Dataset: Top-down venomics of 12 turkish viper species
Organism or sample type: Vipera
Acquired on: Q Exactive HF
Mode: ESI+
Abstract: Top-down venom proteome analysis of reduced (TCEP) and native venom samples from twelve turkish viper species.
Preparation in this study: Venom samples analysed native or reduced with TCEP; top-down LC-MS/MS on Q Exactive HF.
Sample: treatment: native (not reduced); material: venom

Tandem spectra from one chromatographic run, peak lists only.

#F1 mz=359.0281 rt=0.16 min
strong (>30%): 288.006 219.010 91.058
medium (5-30%): 306.017 303.329 288.012 288.010 287.007 286.009 219.009 93.055 92.061 92.057 74.051 73.047
weak (<5%): 289.003 114.074 75.044

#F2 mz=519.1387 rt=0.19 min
strong (>30%): 344.977 299.062 218.878 218.873 167.056 91.058
medium (5-30%): 359.029 303.329 300.062 281.051 239.095 225.043 218.881 218.879 218.877 218.871 149.045 73.047

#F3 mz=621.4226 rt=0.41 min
strong (>30%): 303.329 183.162 74.097
medium (5-30%): 562.834 426.405 411.754 359.864 312.775 289.027 261.729 216.866 185.159 184.166 147.186 142.913 64.939
weak (<5%): 363.835 348.231

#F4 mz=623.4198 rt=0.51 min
strong (>30%): 219.058 219.057 219.029 183.162 74.097
medium (5-30%): 611.949 368.031 303.331 264.815 219.061 219.060 219.031 219.026 185.159 184.166 147.186 102.068 89.902

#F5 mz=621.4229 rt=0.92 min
strong (>30%): 219.044 183.162 74.097
medium (5-30%): 303.329 219.075 219.073 219.071 219.048 219.047 219.042 219.041 219.039 185.159 184.166 147.186 80.948 75.100
weak (<5%): 256.951

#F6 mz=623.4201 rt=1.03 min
strong (>30%): 219.048 219.046 183.162 74.097
medium (5-30%): 575.894 303.329 267.763 264.894 219.080 219.078 219.076 219.054 219.050 219.045 219.044 185.159 184.166 147.186

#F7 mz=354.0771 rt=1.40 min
strong (>30%): 132.987
medium (5-30%): 354.077 336.066 244.079 226.069 216.024 172.035 146.019 104.993 104.009 62.982
weak (<5%): 144.040 133.991 91.058

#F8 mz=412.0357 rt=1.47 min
strong (>30%): 354.077 244.079 132.987
medium (5-30%): 355.080 336.066 256.004 219.048 216.024 146.019 129.139 104.993
weak (<5%): 381.112 354.115 226.069 219.046 206.040 80.948

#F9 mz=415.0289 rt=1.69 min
strong (>30%): 241.013 169.011
medium (5-30%): 355.008 311.018 293.008 240.016 215.016 197.006 154.995
weak (<5%): 325.034 310.022 223.002 195.007 170.014 125.021

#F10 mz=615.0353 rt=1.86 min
strong (>30%): 267.002 248.992 223.013 215.016 205.002 161.012
medium (5-30%): 423.008 404.998 333.955 317.018 312.942 311.935 218.150 218.145 186.992 143.002 116.986 84.960

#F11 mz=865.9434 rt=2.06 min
strong (>30%): 498.938 483.905 395.926 342.933 303.330
medium (5-30%): 465.895 456.918 452.985 439.915 437.011 426.954 421.905 393.983 262.995 254.936 221.894 215.016 205.899

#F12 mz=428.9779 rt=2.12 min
strong (>30%): 364.962 338.983 320.972 294.993 269.014 266.998 251.003 248.987 241.019 225.024 223.008 197.029 182.977 156.998
medium (5-30%): 276.982 207.013 116.966 91.058
